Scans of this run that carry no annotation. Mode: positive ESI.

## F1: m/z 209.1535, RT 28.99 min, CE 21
64.007 21
149.024 32
171.893 24
209.154 100

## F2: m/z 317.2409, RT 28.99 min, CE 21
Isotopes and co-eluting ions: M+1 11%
66.405 24
69.491 23
73.381 24
102.128 100
104.264 27
122.398 24
166.758 23
207.809 27

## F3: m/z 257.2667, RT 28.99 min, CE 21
63.894 8
64.080 7
123.013 8
175.024 8
215.194 7
257.267 100

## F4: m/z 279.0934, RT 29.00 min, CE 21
50.079 9
57.070 8
64.889 7
149.023 100
165.134 8
167.034 28
188.208 8
220.092 8
243.733 7
260.206 8
279.093 62

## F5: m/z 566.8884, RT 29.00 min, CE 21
69.156 100
85.583 98
85.844 91
91.129 91
91.342 82
108.449 88
122.469 96
130.189 90
130.647 99
278.967 90
302.029 96

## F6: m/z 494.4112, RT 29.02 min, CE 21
58.199 92
58.802 83
65.365 97
69.381 85
71.802 87
102.172 86
104.348 86
148.436 87
190.960 83
279.893 87
305.095 100

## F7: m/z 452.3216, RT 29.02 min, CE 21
102.134 84
117.101 89
124.840 85
150.972 83
160.906 85
163.133 100
198.775 94
260.817 90
270.991 97
361.794 89

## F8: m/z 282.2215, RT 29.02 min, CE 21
90.977 28
101.892 19
119.870 25
203.072 20
254.214 23
282.221 100

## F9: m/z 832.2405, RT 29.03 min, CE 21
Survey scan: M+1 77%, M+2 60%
87.912 5
149.045 7
221.085 7
239.095 7
281.052 7
299.062 19
355.070 50
359.030 6
415.036 6
429.090 7
446.693 4
472.817 6
578.168 5
832.239 100

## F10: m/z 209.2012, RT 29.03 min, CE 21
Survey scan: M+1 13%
60.052 2
100.016 2
133.045 2
149.023 3
203.085 13
209.201 100

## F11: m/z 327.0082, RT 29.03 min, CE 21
89.060 100
223.051 85
300.257 90

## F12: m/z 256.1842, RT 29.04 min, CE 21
57.899 2
72.006 2
83.089 2
146.008 2
194.009 11
203.086 11
254.133 2
256.184 100

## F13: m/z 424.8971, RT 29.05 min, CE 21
68.993 16
89.904 17
158.964 43
199.016 15
203.085 100
221.034 15
424.899 27

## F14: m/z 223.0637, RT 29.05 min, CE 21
62.031 16
111.065 16
119.840 16
149.023 34
223.064 100

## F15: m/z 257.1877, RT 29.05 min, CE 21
77.899 10
182.062 9
203.085 52
229.286 9
257.187 100

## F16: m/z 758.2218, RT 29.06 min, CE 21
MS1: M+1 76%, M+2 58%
149.045 9
167.056 5
221.084 6
225.043 6
239.095 6
281.051 10
299.062 32
341.017 4
355.070 11
359.028 16
415.036 9
429.088 16
503.107 9
758.221 100

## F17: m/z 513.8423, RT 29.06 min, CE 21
72.901 100
114.995 93
174.022 97
348.727 92
389.261 88
414.816 100

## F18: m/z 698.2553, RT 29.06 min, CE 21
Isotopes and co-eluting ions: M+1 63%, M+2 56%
103.038 14
147.956 15
203.085 91
221.085 29
225.042 29
239.095 24
292.976 17
295.103 20
369.122 23
384.326 17
491.405 15
698.255 100

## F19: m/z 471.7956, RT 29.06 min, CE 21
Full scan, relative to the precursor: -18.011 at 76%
64.089 98
76.025 100
101.077 97
233.774 99

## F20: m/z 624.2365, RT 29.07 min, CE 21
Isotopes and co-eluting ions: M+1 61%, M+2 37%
126.834 29
177.907 33
239.094 42
292.365 29
295.104 66
295.790 29
338.871 27
361.810 26
369.123 59
385.321 29
418.838 30
422.781 28
437.292 26
624.237 100

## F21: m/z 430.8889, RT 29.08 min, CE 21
158.965 100
161.011 30
214.195 28
274.156 33
360.664 29
430.887 38

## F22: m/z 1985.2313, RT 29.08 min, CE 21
168.600 90
272.829 82
564.664 100
792.076 88
915.012 91
1758.134 86

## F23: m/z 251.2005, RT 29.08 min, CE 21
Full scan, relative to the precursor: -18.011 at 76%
67.012 15
75.014 14
98.984 24
105.106 14
203.085 100
223.075 17
251.200 44

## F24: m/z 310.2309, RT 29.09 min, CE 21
76.905 19
89.094 21
207.185 46
300.317 23
310.231 100

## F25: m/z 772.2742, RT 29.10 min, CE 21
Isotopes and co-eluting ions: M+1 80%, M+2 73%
94.896 52
124.941 42
154.039 38
271.745 40
299.062 41
620.003 37
772.269 100

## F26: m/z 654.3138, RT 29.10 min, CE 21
84.081 88
238.868 85
254.319 83
280.801 88
299.038 79
342.103 80
344.978 81
429.831 92
519.255 100

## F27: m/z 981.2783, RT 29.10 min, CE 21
146.148 74
227.955 93
270.964 75
515.721 90
981.286 100

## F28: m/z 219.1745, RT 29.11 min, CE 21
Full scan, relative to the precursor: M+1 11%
101.875 6
219.174 100

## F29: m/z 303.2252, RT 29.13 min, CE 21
54.632 30
64.625 29
92.358 30
92.379 36
102.128 100
103.286 29
144.526 37
150.045 38
178.414 34
178.645 31
204.550 29
210.365 32
239.447 29
292.053 32

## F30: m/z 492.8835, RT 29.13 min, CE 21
62.909 7
68.885 7
76.878 8
102.128 100
118.930 7
146.175 6
158.965 17
203.085 40
253.200 8
275.764 7
332.239 7
387.010 7

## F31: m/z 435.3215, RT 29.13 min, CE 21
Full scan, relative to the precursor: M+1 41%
50.020 100
146.984 88
291.041 88
348.118 93

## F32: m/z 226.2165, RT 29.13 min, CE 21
83.094 8
90.977 32
154.159 14
172.208 9
203.085 57
226.216 100

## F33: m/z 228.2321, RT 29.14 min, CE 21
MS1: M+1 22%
78.888 7
155.158 7
228.232 100

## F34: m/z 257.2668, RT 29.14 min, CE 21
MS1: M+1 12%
56.055 9
257.267 100

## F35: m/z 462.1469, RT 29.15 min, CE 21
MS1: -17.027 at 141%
60.008 19
71.939 20
170.965 21
202.078 100
203.086 26
234.792 19
237.177 21
262.321 21
277.800 24
292.242 21
298.331 22
301.912 18
316.233 20

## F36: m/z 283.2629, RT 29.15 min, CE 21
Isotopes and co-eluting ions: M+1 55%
78.058 21
163.810 18
175.189 17
183.798 17
188.926 19
189.926 17
202.078 100
229.153 21
283.262 43

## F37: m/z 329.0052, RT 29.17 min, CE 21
59.038 18
87.947 17
98.985 19
109.040 19
202.078 100
203.082 26

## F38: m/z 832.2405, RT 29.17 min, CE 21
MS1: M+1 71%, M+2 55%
143.033 6
202.077 41
221.084 12
239.096 10
281.051 9
285.009 8
299.062 25
355.070 58
359.029 7
400.029 6
415.035 10
429.089 7
631.050 6
832.241 100

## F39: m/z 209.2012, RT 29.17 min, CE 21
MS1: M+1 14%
84.907 2
110.955 2
149.024 3
192.044 2
192.210 2
202.077 13
209.201 100

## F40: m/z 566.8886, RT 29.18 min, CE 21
63.087 16
202.078 100
230.838 19
268.127 18
317.270 17

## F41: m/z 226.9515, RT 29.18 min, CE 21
86.097 17
90.977 62
105.965 22
177.853 20
202.078 100
215.003 17
218.940 17

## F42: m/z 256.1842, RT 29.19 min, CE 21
75.059 2
119.109 2
194.009 12
248.227 2
256.184 100

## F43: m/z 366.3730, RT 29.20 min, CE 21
67.041 26
77.052 26
79.941 25
90.932 22
116.996 25
295.198 23
366.373 100

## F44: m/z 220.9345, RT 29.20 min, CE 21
87.960 100
210.169 92

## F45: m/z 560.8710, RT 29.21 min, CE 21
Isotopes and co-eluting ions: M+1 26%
75.888 86
80.963 78
182.809 98
188.966 100
350.261 92
503.012 80
523.108 97

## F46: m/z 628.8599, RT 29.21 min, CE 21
82.963 92
87.939 95
188.101 88
283.767 83
382.103 86
495.069 88
577.057 100
624.317 96

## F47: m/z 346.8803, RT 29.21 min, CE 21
57.074 37
80.948 100
99.991 37
115.024 37
138.093 34
143.079 42
203.984 41

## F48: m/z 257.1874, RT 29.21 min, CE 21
87.912 10
107.876 10
157.921 10
257.188 100

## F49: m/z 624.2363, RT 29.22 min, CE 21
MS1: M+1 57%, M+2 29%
99.040 29
225.044 45
239.095 57
457.510 33
624.234 100

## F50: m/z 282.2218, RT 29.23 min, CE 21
51.069 22
90.977 26
96.026 21
148.055 23
282.221 100

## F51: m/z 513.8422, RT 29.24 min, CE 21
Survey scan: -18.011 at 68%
78.887 73
108.128 98
151.921 84
276.794 77
283.339 89
307.909 100
434.017 78
444.363 87
451.048 77

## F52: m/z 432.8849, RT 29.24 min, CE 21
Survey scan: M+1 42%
55.983 80
84.869 85
87.071 95
98.984 93
178.157 100
379.290 92

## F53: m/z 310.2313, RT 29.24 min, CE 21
125.107 28
153.812 18
207.186 48
234.836 17
240.258 19
310.231 100

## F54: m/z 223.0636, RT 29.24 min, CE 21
77.046 19
96.105 17
110.862 21
149.023 30
177.858 20
223.063 100

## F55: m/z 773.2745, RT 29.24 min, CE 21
133.859 23
134.044 20
203.085 100
248.001 23
322.994 22
334.403 21
440.494 21
526.124 23

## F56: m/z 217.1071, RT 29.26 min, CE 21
61.007 5
76.877 6
78.049 5
155.070 15
173.081 17
174.074 6
217.106 100

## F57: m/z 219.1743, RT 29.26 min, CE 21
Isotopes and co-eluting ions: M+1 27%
52.316 6
52.350 6
53.846 6
67.557 6
79.015 7
83.179 6
87.668 7
88.661 6
93.368 6
95.557 7
107.839 6
206.483 6
219.174 100

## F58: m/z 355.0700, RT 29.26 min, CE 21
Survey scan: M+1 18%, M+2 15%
57.251 48
87.645 42
103.321 52
158.964 100
193.858 45
204.029 46

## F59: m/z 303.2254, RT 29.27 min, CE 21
53.955 33
60.894 40
60.926 30
97.037 34
99.110 34
102.128 100
111.104 30
182.995 31
299.038 29

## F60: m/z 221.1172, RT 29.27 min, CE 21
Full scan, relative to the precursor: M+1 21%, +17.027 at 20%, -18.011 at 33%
53.051 7
90.977 23
109.991 8
221.117 100

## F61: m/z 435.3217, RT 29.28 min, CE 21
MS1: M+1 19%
54.700 87
93.641 95
95.299 93
95.579 71
96.784 88
116.586 87
122.502 75
128.233 78
142.202 100

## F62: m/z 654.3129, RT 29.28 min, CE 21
187.969 91
310.936 84
362.733 90
393.299 100
432.059 74
594.019 81
599.023 91

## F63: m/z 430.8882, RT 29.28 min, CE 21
53.068 20
98.984 29
158.964 88
188.796 18
203.085 100
294.879 19
334.741 17
411.198 17

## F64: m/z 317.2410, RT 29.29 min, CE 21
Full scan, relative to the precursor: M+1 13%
102.128 100
121.881 28
129.951 33
163.954 30
234.796 33
255.207 30

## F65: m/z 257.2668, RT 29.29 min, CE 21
60.078 8
167.152 9
171.083 8
203.085 37
257.267 100

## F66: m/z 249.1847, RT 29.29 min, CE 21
87.909 23
98.906 21
152.829 22
249.184 100

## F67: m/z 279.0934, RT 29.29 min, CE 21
57.070 14
60.979 10
139.836 11
149.023 100
167.034 15
213.196 9
224.802 10
279.093 77

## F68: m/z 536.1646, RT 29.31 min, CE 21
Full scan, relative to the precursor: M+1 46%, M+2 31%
58.066 31
281.051 40
299.061 70
313.277 31
394.392 30
433.400 30
496.282 31
527.338 33
536.164 100

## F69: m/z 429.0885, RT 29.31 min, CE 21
208.954 23
214.180 20
359.029 60
429.088 100

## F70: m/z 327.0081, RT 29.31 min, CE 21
111.099 15
142.820 14
179.882 14
201.211 16
203.085 100
217.234 16
257.857 14
259.919 15
309.141 15

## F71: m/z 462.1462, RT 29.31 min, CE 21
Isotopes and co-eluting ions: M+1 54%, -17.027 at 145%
73.880 75
108.978 77
111.064 80
267.790 100

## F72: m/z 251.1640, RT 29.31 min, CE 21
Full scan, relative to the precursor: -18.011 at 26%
90.977 27
98.984 37
161.873 29
223.076 38
251.164 100

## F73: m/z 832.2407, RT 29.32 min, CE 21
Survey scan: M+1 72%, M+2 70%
87.105 6
167.055 5
192.047 6
221.084 11
239.095 13
281.051 12
291.795 5
299.062 20
355.070 64
412.147 5
415.037 10
539.474 6
636.964 5
832.241 100

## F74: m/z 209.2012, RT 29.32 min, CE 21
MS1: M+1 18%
64.044 2
91.024 2
166.007 3
209.201 100

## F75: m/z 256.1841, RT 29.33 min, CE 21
57.070 2
131.006 2
189.909 2
194.009 14
202.090 2
243.932 2
256.184 100

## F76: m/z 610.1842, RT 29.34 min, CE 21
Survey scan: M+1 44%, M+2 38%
106.050 10
203.086 44
206.957 8
252.079 7
274.131 8
281.051 10
295.786 7
299.063 12
355.070 71
610.182 100

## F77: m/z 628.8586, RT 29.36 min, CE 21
117.886 22
202.078 100
284.981 22
341.796 26
451.677 25
495.081 23
625.037 24

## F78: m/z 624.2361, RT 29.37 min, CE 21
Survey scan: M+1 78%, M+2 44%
202.077 100
203.082 16
222.847 18
225.042 21
239.095 23
272.934 15
295.103 22
347.079 16
369.120 23
380.904 16
513.425 16
624.235 46

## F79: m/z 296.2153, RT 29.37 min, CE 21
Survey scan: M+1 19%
83.067 6
90.977 16
125.107 23
165.967 6
173.096 5
202.078 36
203.082 9
207.186 50
223.162 6
271.316 7
296.215 100

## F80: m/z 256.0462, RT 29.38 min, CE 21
58.974 7
194.009 69
202.078 43
203.084 8
256.045 100

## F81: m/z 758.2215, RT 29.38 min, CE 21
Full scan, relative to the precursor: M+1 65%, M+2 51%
149.045 6
202.078 16
221.085 7
225.042 4
239.095 5
281.051 11
299.061 32
341.018 4
355.070 18
359.029 17
415.035 15
429.089 11
503.108 14
758.221 100

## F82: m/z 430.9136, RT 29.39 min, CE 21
50.000 20
98.984 28
147.128 19
147.825 19
158.964 100
164.920 21
202.078 95
296.745 22

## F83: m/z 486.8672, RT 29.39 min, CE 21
68.998 14
71.876 14
116.873 14
134.000 13
157.195 14
167.017 16
202.078 100
214.831 16
391.129 15
429.696 15

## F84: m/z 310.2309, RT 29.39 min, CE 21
68.883 18
121.069 18
125.107 25
128.941 17
135.976 18
202.078 100
207.186 59
310.232 98

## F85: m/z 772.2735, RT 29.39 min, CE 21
130.988 17
202.077 100
295.103 26
625.049 17
752.000 20
756.341 21
772.272 54

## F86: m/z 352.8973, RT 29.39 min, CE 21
68.959 13
69.920 14
82.892 15
124.057 15
126.029 14
202.077 100

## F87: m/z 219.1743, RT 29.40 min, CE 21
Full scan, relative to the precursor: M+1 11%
168.883 6
195.857 6
203.086 47
219.174 100

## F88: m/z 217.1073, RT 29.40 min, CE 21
155.070 17
173.081 15
180.795 5
203.086 40
217.107 100

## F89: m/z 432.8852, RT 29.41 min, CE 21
210.950 100
225.279 81
265.248 86
273.221 84

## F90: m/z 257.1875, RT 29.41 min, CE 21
54.953 10
64.904 10
87.074 9
137.164 11
145.078 11
257.188 100

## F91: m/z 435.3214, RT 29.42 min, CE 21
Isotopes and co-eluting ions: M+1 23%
52.911 99
129.856 91
216.872 94
268.139 95
330.816 100
393.795 98

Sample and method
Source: Homo sapiens; human cytomegalovirus
Acquired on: Thermo Orbitrap Exploris 240
Strain: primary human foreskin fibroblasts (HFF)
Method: positive mode, reversed phase C18
Material: cultured primary fibroblast cells
Treatment: HCMV infection with vehicle (water)
Time: 72 hours post infection
Sample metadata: sample source: Primary human fibroblast cells (HFF)
Data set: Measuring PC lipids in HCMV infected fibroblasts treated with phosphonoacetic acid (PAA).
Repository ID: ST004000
